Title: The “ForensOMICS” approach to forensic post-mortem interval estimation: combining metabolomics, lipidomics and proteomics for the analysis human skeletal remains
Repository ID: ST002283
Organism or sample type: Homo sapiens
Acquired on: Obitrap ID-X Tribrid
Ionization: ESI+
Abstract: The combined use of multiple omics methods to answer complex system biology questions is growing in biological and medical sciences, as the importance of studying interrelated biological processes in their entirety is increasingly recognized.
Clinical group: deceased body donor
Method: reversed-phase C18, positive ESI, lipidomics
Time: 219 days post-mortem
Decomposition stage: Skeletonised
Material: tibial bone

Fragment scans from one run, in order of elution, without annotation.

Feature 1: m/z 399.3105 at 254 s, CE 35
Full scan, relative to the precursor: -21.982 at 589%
{"mz": [90.931,104.947,116.062,129.055,171.991,232.111,291.953,399.309],
 "intensity": [0.12,0.14,0.13,0.18,0.14,0.13,0.14,1.00]}

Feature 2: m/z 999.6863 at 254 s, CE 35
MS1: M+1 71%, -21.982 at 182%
{"mz": [111.075,111.079,366.213,479.717,567.965,802.174,927.663,955.658,981.674,999.685],
 "intensity": [0.02,0.02,0.02,0.01,0.01,0.01,0.02,0.08,0.03,1.00]}

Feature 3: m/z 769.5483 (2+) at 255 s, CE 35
{"mz": [133.086,173.460,177.112,221.139,229.652,243.152,769.547,1092.440,1113.259,1300.942],
 "intensity": [0.56,1.00,0.25,0.09,0.09,0.09,0.12,0.08,0.08,0.09]}

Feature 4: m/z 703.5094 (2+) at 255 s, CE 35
{"mz": [133.086,173.456,173.466,184.074,231.170,447.397,475.390,592.469,677.561,705.557],
 "intensity": [0.19,0.96,0.59,1.00,0.53,0.40,0.45,0.29,0.17,0.26]}

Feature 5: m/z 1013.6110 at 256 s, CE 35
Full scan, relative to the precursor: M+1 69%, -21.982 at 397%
{"mz": [479.846,519.356,636.413,682.419,762.756,783.480,829.486,896.565,942.572,1013.608],
 "intensity": [0.02,0.02,0.04,0.03,0.02,0.06,0.08,0.08,0.11,1.00]}

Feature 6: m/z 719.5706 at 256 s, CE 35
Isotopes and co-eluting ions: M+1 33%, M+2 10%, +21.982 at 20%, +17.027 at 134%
{"mz": [86.097,199.183,227.178,245.188,358.273,447.400,475.395,493.405,560.483,606.490],
 "intensity": [1.00,0.12,0.12,0.48,0.06,0.34,0.43,0.10,0.07,0.15]}

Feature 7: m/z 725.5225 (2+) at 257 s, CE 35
{"mz": [133.086,173.454,173.463,177.113,221.139,576.628,686.700,813.076,844.633,1344.874],
 "intensity": [0.41,0.28,1.00,0.13,0.15,0.08,0.11,0.08,0.10,0.08]}

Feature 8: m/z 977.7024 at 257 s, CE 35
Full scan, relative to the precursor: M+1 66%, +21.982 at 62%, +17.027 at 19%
{"mz": [112.076,143.129,240.135,348.233,359.200,440.044,540.316,558.326,959.693,977.704],
 "intensity": [0.15,0.07,0.09,0.08,0.07,0.07,0.46,1.00,0.28,0.47]}

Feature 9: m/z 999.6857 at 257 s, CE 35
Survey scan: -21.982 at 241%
{"mz": [111.075,111.078,163.835,186.100,295.928,355.770,911.627,955.659,981.677,999.685],
 "intensity": [0.02,0.03,0.02,0.02,0.02,0.02,0.02,0.09,0.03,1.00]}

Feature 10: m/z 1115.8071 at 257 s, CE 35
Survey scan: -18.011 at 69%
{"mz": [253.868,277.093,287.910,330.181,372.874,555.187,643.382,661.393,1063.599,1070.743],
 "intensity": [0.15,0.15,0.16,0.16,0.16,0.16,0.84,1.00,0.17,0.24]}

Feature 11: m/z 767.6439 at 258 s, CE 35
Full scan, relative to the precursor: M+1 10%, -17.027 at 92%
{"mz": [86.096,87.100,245.186,246.190,448.400,450.408,477.397,533.745,609.493,722.579],
 "intensity": [1.00,0.37,0.94,0.92,0.35,0.34,0.36,0.31,0.54,0.51]}

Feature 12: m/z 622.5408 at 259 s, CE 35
{"mz": [87.044,89.060,133.086,262.160,335.245,380.032,392.427,450.776,604.484,622.546],
 "intensity": [0.70,1.00,0.87,0.44,0.56,0.43,0.58,0.42,0.88,0.43]}
